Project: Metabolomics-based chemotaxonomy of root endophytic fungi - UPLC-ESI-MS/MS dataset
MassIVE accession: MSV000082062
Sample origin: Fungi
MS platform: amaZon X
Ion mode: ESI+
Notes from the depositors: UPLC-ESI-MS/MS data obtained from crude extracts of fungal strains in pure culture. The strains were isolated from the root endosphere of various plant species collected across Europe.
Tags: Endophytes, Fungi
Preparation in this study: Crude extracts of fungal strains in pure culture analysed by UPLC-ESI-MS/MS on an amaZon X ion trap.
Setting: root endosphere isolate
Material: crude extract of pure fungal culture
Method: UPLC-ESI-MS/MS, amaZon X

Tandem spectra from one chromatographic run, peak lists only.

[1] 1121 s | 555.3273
361.8045 (640)
362.8920 (656)
423.1537 (388)
455.1667 (583)
511.2443 (1000)
513.8782 (469)
531.6239 (347)
534.2756 (360)
536.0884 (360)
552.6761 (459)

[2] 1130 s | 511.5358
436.7336 (594)
467.3619 (924)
481.2657 (787)
483.6703 (510)
486.0738 (494)
490.5166 (737)
491.5526 (826)
491.8568 (1000)
493.1388 (823)
506.5163 (531)

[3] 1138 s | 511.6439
453.8418 (880)
467.1906 (1000)
482.6670 (649)
489.8020 (520)
492.0596 (715)
492.9183 (591)
495.4275 (688)
503.3466 (553)
508.2061 (582)
509.8800 (564)

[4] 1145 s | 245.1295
120.0812 (1000)
144.1429 (302)
154.0843 (88)
173.1796 (87)
186.2049 (439)
187.1286 (100)
217.0172 (663)
221.9279 (75)
226.7405 (80)
229.1468 (79)

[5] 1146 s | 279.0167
137.0855 (206)
156.9825 (305)
170.0592 (830)
221.0848 (97)
230.9590 (175)
233.9712 (1000)
236.0562 (134)
241.0230 (83)
264.0216 (591)
267.7723 (136)

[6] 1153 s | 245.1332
120.0965 (1000)
128.0531 (134)
133.0531 (175)
171.9818 (198)
172.9723 (146)
201.8062 (145)
203.9264 (120)
215.1320 (298)
217.1181 (666)
242.8031 (282)

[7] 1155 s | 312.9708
111.0534 (569)
137.0755 (698)
140.0532 (383)
149.0220 (359)
219.2702 (489)
237.0355 (545)
257.0947 (1000)
283.2963 (839)
289.2225 (554)
310.8600 (490)

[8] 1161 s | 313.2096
123.1044 (779)
165.1229 (438)
170.0847 (360)
237.2262 (1000)
239.1468 (670)
257.2980 (792)
271.1780 (582)
285.2715 (310)
286.0537 (330)
303.2730 (312)

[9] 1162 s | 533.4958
233.1636 (727)
251.0378 (579)
252.0450 (740)
265.0218 (517)
283.1810 (515)
339.1070 (497)
489.2926 (801)
515.2187 (676)
522.7731 (1000)
524.3970 (489)
